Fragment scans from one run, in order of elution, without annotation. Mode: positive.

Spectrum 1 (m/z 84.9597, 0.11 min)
Abundant: m/z 84.960
Less abundant: m/z 67.934 76.931
Low abundance: m/z 75.912

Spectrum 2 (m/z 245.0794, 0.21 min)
Abundant: m/z 80.979 93.973 148.058 182.935 188.904 194.972 201.885 210.876
Less abundant: m/z 148.082 156.064 172.091 184.923 192.173 229.820

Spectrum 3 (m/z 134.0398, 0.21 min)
Abundant: m/z 60.987 86.017 93.001
Less abundant: m/z 72.987 75.000 92.899 93.012 106.027 116.930 119.032
Low abundance: m/z 71.928 92.948 92.962 94.899

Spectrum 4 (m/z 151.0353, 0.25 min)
Abundant: m/z 68.981
Less abundant: m/z 66.018 67.933 68.934 90.902 120.953 122.095
Low abundance: m/z 66.931 67.099 68.069 69.014 69.097 102.011 112.003

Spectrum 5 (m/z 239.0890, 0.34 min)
Abundant: m/z 65.040 122.889 168.867 176.887 190.884
Less abundant: m/z 64.946 180.922 190.916 198.999 204.019
Low abundance: m/z 67.051 168.923 190.939 205.051

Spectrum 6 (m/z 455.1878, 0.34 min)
Abundant: m/z 151.008 378.917 455.185
Less abundant: m/z 329.808 378.258 380.914 436.777
Low abundance: m/z 161.107 328.880 378.656 380.770 380.824 411.706 428.758

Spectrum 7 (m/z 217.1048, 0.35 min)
Abundant: m/z 83.049 111.888 113.907 136.918 155.068 156.022 184.885 198.931 201.927
Less abundant: m/z 84.957 129.968 137.086 180.932 212.886

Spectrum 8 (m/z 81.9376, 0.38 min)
Abundant: m/z 81.938
Less abundant: m/z 68.951

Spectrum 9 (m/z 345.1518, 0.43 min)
Abundant: m/z 111.080 136.062 285.852 309.290 345.151
Less abundant: m/z 178.860 185.011 219.073 235.038 249.831 268.895 298.931 306.947 310.703

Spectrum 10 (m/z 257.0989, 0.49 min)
Abundant: m/z 93.976 127.862 129.877 140.894 198.929
Less abundant: m/z 138.961 148.059 182.926 200.926 218.077
Low abundance: m/z 114.998 180.155 199.208 200.956

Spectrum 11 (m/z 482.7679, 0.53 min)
Abundant: m/z 347.760 391.990 402.193 417.737
Less abundant: m/z 139.174 181.892 245.036 299.168 326.255 326.324 361.978 366.315
Low abundance: m/z 362.130 385.884

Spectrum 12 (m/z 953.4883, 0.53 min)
Abundant: m/z 739.480
Less abundant: m/z 302.703 473.485 570.427 761.117 870.075 895.573 907.323 919.348 930.036 947.817
Low abundance: m/z 806.649 896.852 908.243

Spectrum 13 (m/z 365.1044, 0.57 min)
Abundant: m/z 301.799 305.314
Less abundant: m/z 135.002 136.087 267.801 272.765 289.838 302.810 303.067 303.111 362.772
Low abundance: m/z 218.075 245.146 303.691

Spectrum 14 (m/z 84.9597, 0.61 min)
Abundant: m/z 84.960

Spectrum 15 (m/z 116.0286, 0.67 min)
Abundant: m/z 72.081 72.936 72.986 89.940
Less abundant: m/z 70.067
Low abundance: m/z 89.977 89.994

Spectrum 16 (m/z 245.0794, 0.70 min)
Abundant: m/z 113.908 136.929 160.879 198.930 201.861
Less abundant: m/z 67.934 98.092 110.973 126.880 175.917 198.872
Low abundance: m/z 160.919 201.895 227.924

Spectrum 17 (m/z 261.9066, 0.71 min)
Abundant: m/z 94.965 101.068 136.062 143.067 182.934
Less abundant: m/z 125.069 134.919 135.892 178.071 200.883 216.864
Low abundance: m/z 182.994 202.919 218.990

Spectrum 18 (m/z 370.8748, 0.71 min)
Abundant: m/z 84.081 198.898 250.840 291.316 292.876 296.814 302.329 316.767
Less abundant: m/z 248.074 296.867 304.189 362.044
Low abundance: m/z 259.950 304.203

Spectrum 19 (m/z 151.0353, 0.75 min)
Abundant: m/z 68.981 70.979
Less abundant: m/z 66.018 68.016 69.982 99.962 128.019
Low abundance: m/z 66.046 66.061 67.087 69.010 70.897 71.011 97.027

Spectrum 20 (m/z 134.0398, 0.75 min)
Abundant: m/z 60.985 75.001
Less abundant: m/z 62.988 64.997 72.936 76.997 93.010 118.917
Low abundance: m/z 61.025 69.939 75.027 75.039 86.016 91.979

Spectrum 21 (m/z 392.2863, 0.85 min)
Abundant: m/z 72.080
Less abundant: m/z 84.960 288.861 304.285 325.765 325.853
Low abundance: m/z 249.946 265.147 265.168 304.381 353.069 370.012

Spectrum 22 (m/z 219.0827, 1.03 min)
Abundant: m/z 82.945 177.061
Less abundant: m/z 62.981 86.992 90.975 159.048 160.100
Low abundance: m/z 63.014 82.979 159.104 177.195

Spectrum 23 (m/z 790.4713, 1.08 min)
Abundant: m/z 82.943 314.775 485.740 618.588
Less abundant: m/z 208.880 312.784 351.083 427.864 478.282 498.677 548.648 558.789 596.107 670.564

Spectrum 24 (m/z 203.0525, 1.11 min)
Abundant: m/z 112.111
Less abundant: m/z 84.442
Low abundance: m/z 112.169 131.678

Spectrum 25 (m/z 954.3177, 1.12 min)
Abundant: m/z 662.527 780.443 782.432
Less abundant: m/z 82.945 135.175 198.858 566.898 739.137 777.860
Low abundance: m/z 124.882 396.713 563.887 671.304 873.713

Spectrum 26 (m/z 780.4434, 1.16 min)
Abundant: m/z 254.822 430.694 548.606 606.567 662.525 664.527 666.518
Less abundant: m/z 258.818 314.777 432.692 602.561 722.469 724.473 780.445

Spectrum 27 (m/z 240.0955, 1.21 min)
Abundant: m/z 113.094
Less abundant: m/z 151.045 165.191

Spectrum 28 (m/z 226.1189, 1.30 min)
Abundant: m/z 96.053 145.084 170.060 170.090 208.106 226.117
Less abundant: m/z 136.933 181.095
Low abundance: m/z 145.121 170.129 170.168

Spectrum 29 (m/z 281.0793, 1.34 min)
Abundant: m/z 161.035 177.031 251.070
Less abundant: m/z 64.979 103.996 110.060 222.023 233.053 235.061 253.165
Low abundance: m/z 149.175 159.188 161.093 179.046

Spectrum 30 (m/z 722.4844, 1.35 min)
Abundant: m/z 80.946 138.904 196.865 238.878 256.819 372.735 374.724 430.691 550.598 608.561
Less abundant: m/z 491.814 546.613 547.263 606.565

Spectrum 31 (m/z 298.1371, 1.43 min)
Abundant: m/z 177.062 227.098 298.136
Less abundant: m/z 106.025 156.062 165.059 198.073 215.100
Low abundance: m/z 144.063 171.080 178.064 216.104 227.222 228.100

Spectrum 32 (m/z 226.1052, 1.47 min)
Abundant: m/z 100.075 116.068 150.100 158.960 181.057
Less abundant: m/z 70.064 84.081 142.089
Low abundance: m/z 116.115 116.141 159.016

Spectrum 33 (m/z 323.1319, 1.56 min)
Abundant: m/z 252.095
Less abundant: m/z 80.947 82.945 123.052 137.069 169.056 177.062 181.059 197.080 240.096 323.134
Low abundance: m/z 84.043 137.089 265.123

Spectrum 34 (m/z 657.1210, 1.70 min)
Abundant: m/z 657.123
Less abundant: m/z 383.993 528.076
Low abundance: m/z 318.064 319.069 350.039 384.015 384.139 385.024 424.679 628.115 634.979 639.106 640.392

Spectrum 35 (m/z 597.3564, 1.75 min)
Abundant: m/z 597.357
Low abundance: m/z 67.926 109.960 204.961 356.269 364.733 442.522 568.164 594.923

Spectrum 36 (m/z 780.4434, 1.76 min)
Abundant: m/z 80.947 82.945 254.823 256.820 490.651 606.571 664.519 666.522 723.062
Less abundant: m/z 196.863 372.729 548.612 728.463 780.435

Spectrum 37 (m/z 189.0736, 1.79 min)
Abundant: m/z 84.078 86.061 133.030
Less abundant: m/z 108.091
Low abundance: m/z 170.094

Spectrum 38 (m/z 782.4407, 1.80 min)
Abundant: m/z 254.822 431.204 487.841 492.811 548.607 606.573 608.556 666.527
Less abundant: m/z 256.820 432.680 498.752 552.604 664.532 668.525

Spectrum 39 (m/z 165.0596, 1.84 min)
Abundant: m/z 95.049
Less abundant: m/z 77.037 91.054
Low abundance: m/z 77.072 82.960 84.958 85.078 88.905 94.062 95.080 119.047 122.021 123.042 123.936

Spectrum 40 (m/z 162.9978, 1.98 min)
Abundant: m/z 77.037 95.048 119.050 123.042
Less abundant: m/z 81.958 106.045 123.073 123.873
Low abundance: m/z 77.065 81.888 123.088

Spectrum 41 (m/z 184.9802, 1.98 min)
Abundant: m/z 74.061 85.064 98.959 168.043
Less abundant: m/z 108.050 143.945
Low abundance: m/z 74.108

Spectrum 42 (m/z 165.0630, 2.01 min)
Abundant: m/z 77.037 84.961 88.905
Less abundant: m/z 92.985 120.079
Low abundance: m/z 84.992 88.941 88.958 96.931 120.115

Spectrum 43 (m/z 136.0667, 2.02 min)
Abundant: m/z 96.054 119.032
Less abundant: m/z 60.986 91.051 95.062
Low abundance: m/z 95.110 119.088 119.103

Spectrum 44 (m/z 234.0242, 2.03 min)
Abundant: m/z 74.062 160.094 176.067
Low abundance: m/z 74.095 92.974 160.159 176.135

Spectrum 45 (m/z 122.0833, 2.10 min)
Abundant: m/z 80.951 81.937 95.952 106.028
Less abundant: m/z 68.049 70.958 107.073
Low abundance: m/z 69.084 70.975 81.966 81.977 96.001

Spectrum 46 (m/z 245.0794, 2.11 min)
Abundant: m/z 60.044 72.078 175.928
Less abundant: m/z 208.264
Low abundance: m/z 60.077 125.167 175.976

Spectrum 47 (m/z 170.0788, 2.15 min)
Abundant: m/z 90.902 103.911
Less abundant: m/z 97.939 122.945 131.928 134.059
Low abundance: m/z 90.929 97.965 103.953 122.962 134.105 162.870

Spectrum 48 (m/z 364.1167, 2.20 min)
Abundant: m/z 80.948 112.072 142.031 203.054 217.064
Less abundant: m/z 74.003 114.036 130.051 152.054 173.088 250.803 253.192 262.027 273.084

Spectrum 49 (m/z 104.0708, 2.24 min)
Abundant: m/z 60.081
Less abundant: m/z 62.854
Low abundance: m/z 60.878

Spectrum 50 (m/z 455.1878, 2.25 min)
Abundant: m/z 82.944 222.880 236.043 280.839 340.788 439.197 455.192
Less abundant: m/z 116.105 176.064 198.925 324.329
Low abundance: m/z 280.897 343.901 450.303

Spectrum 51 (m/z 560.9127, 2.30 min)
Abundant: m/z 136.060 316.873
Less abundant: m/z 119.054 256.815 310.988 444.905 506.709 560.913
Low abundance: m/z 99.115 316.928 359.916

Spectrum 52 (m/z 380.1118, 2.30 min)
Abundant: m/z 111.020 126.051 215.043 271.182 333.985
Less abundant: m/z 111.048 165.830 204.787 271.226 351.675
Low abundance: m/z 351.176 357.271

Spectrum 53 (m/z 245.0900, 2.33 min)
Abundant: m/z 72.081
Less abundant: m/z 77.015 129.105 137.963 202.103
Low abundance: m/z 77.038 86.991 202.147 213.087

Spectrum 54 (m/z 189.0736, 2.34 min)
Abundant: m/z 107.907 128.943 130.909 160.073
Less abundant: m/z 160.098
Low abundance: m/z 107.960 128.978 130.941 160.146

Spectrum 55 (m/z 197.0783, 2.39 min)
Abundant: m/z 96.054 138.961
Less abundant: m/z 80.947 109.060 137.131
Low abundance: m/z 81.103 94.045 96.109 97.903 139.028

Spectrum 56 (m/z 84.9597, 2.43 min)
Abundant: m/z 63.254 65.761 78.285

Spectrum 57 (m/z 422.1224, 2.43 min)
Abundant: m/z 76.022 80.947 172.041 181.041 190.059 242.944 275.068 293.074 358.993 373.286
Less abundant: m/z 173.038 222.939 257.060 340.143

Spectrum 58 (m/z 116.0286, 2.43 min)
Abundant: m/z 70.065 74.932 75.025
Less abundant: m/z 72.937 77.057
Low abundance: m/z 74.967 75.048 75.060 91.019

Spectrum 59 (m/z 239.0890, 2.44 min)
Abundant: m/z 113.961 150.056 153.911 182.973
Less abundant: m/z 182.887 207.922
Low abundance: m/z 113.999

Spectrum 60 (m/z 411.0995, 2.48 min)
Abundant: m/z 74.004 84.042 177.034 186.074 222.875 337.075
Less abundant: m/z 92.125 106.029 177.049 203.215 231.039 282.053 310.097 378.106

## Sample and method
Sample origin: Homo sapiens
Mass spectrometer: 6540 Q-TOF LC/MS
Time: 16 h
Treatment: unstimulated control
Material: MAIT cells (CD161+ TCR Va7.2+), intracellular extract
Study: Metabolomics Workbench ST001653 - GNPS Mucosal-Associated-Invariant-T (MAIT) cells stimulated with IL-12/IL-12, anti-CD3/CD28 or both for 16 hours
